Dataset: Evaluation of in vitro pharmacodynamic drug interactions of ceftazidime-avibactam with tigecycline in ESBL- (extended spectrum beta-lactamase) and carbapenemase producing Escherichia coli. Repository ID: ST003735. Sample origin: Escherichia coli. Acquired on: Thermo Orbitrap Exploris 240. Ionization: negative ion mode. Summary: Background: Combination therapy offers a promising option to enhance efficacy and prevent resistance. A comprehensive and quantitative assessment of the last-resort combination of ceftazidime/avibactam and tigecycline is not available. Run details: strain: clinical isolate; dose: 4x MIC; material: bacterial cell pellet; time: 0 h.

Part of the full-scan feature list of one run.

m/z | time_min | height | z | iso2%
700.436 | 0.75 | 1.3e6 | 1 | -
167.144 | 0.75 | 1.1e6 | - | -
191.108 | 0.75 | 1.1e6 | - | -
240.059 | 0.75 | 1.0e6 | - | -
254.140 | 0.75 | 8.5e5 | - | -
70.817 | 0.75 | 7.3e5 | - | -
171.832 | 0.75 | 6.5e5 | - | -
353.201 | 0.75 | 6.3e5 | - | -
656.501 | 0.75 | 4.6e5 | - | -
353.307 | 0.75 | 4.6e5 | - | -
513.310 | 0.75 | 4.5e5 | - | -
301.217 | 0.75 | 4.3e5 | - | -
365.237 | 0.75 | 4.1e5 | - | -
85.030 | 0.75 | 4.0e5 | - | -
154.064 | 0.75 | 3.9e5 | - | -
225.025 | 0.75 | 3.8e5 | - | -
259.228 | 0.75 | 3.6e5 | - | -
333.265 | 0.75 | 3.1e5 | - | -
481.426 | 0.75 | 2.5e5 | - | -
237.150 | 0.75 | 1.7e5 | - | -
249.150 | 0.76 | 1.7e6 | - | -
539.504 | 0.76 | 1.7e6 | 1 | 11
469.284 | 0.76 | 6.7e5 | - | -
537.489 | 0.76 | 6.4e5 | 1 | -
314.161 | 0.76 | 5.8e5 | - | -
461.294 | 0.76 | 5.7e5 | - | -
337.185 | 0.76 | 5.6e5 | - | -
329.270 | 0.76 | 5.0e5 | - | -
303.233 | 0.76 | 4.6e5 | - | -
377.237 | 0.76 | 4.5e5 | - | -
134.866 | 0.76 | 3.7e5 | - | -
225.150 | 0.76 | 3.6e5 | - | -
333.229 | 0.76 | 3.0e5 | - | -
347.208 | 0.76 | 2.9e5 | - | -
581.551 | 0.76 | 2.9e5 | - | -
209.082 | 0.76 | 2.8e5 | - | -
70.816 | 0.76 | 2.7e5 | - | -
403.271 | 0.76 | 2.4e5 | - | -
365.268 | 0.76 | 2.2e5 | - | -
317.233 | 0.76 | 2.0e5 | - | -
630.485 | 0.77 | 2.1e6 | 1 | -
351.221 | 0.77 | 1.8e6 | 1 | -
120.901 | 0.77 | 1.1e6 | - | -
511.473 | 0.77 | 1.0e6 | - | -
63.809 | 0.77 | 6.4e5 | - | -
177.092 | 0.77 | 5.5e5 | - | -
349.206 | 0.77 | 5.3e5 | - | -
355.322 | 0.77 | 4.3e5 | - | -
285.171 | 0.77 | 3.2e5 | - | -
63.808 | 0.77 | 3.0e5 | - | -
383.354 | 0.77 | 2.8e5 | - | -
341.306 | 0.77 | 2.7e5 | - | -
687.423 | 0.77 | 2.2e5 | - | -
283.276 | 0.78 | 1.0e6 | - | -
339.291 | 0.78 | 6.7e5 | - | -
206.119 | 0.78 | 6.4e5 | - | -
512.477 | 0.78 | 6.3e5 | - | -
509.457 | 0.78 | 6.0e5 | - | -
628.469 | 0.78 | 5.8e5 | - | -
179.108 | 0.78 | 5.0e5 | - | -
275.223 | 0.78 | 4.8e5 | - | -
197.118 | 0.78 | 4.5e5 | - | -
199.134 | 0.78 | 4.2e5 | - | -
283.155 | 0.78 | 3.9e5 | - | -
136.892 | 0.78 | 3.4e5 | - | -
195.078 | 0.78 | 3.3e5 | - | -
417.212 | 0.78 | 2.9e5 | - | -
345.229 | 0.78 | 2.5e5 | - | -
317.161 | 0.78 | 2.5e5 | - | -
325.275 | 0.78 | 2.5e5 | - | -
63.305 | 0.78 | 1.9e5 | - | -
347.244 | 0.78 | 1.9e5 | - | -
169.087 | 0.79 | 1.0e6 | - | -
251.202 | 0.79 | 8.8e5 | - | -
233.082 | 0.79 | 6.2e5 | - | -
137.024 | 0.79 | 6.0e5 | - | -
301.166 | 0.79 | 4.1e5 | - | -
301.238 | 0.79 | 3.8e5 | - | -
83.058 | 0.79 | 3.2e5 | - | -
483.442 | 0.79 | 2.2e5 | - | -
149.061 | 0.80 | 6.9e5 | - | -
247.170 | 0.80 | 3.5e5 | - | -
314.168 | 0.80 | 2.9e5 | - | -
313.275 | 0.80 | 2.6e5 | - | -
762.536 | 0.80 | 2.4e5 | - | -
223.799 | 0.80 | 1.8e5 | - | -
277.185 | 0.81 | 8.2e5 | - | -
249.186 | 0.81 | 8.0e5 | - | -
323.169 | 0.81 | 5.5e5 | - | -
707.486 | 0.81 | 4.1e5 | - | -
287.186 | 0.81 | 2.9e5 | - | -
743.486 | 0.82 | 8.8e5 | 1 | -
211.170 | 0.82 | 8.5e5 | - | -
771.518 | 0.82 | 8.2e5 | 1 | -
83.058 | 0.82 | 6.5e5 | - | -
82.834 | 0.82 | 5.3e5 | - | -
80.055 | 0.82 | 3.8e5 | - | -
261.150 | 0.82 | 3.7e5 | - | -
309.153 | 0.82 | 2.8e5 | - | -
741.471 | 0.82 | 2.1e5 | - | -
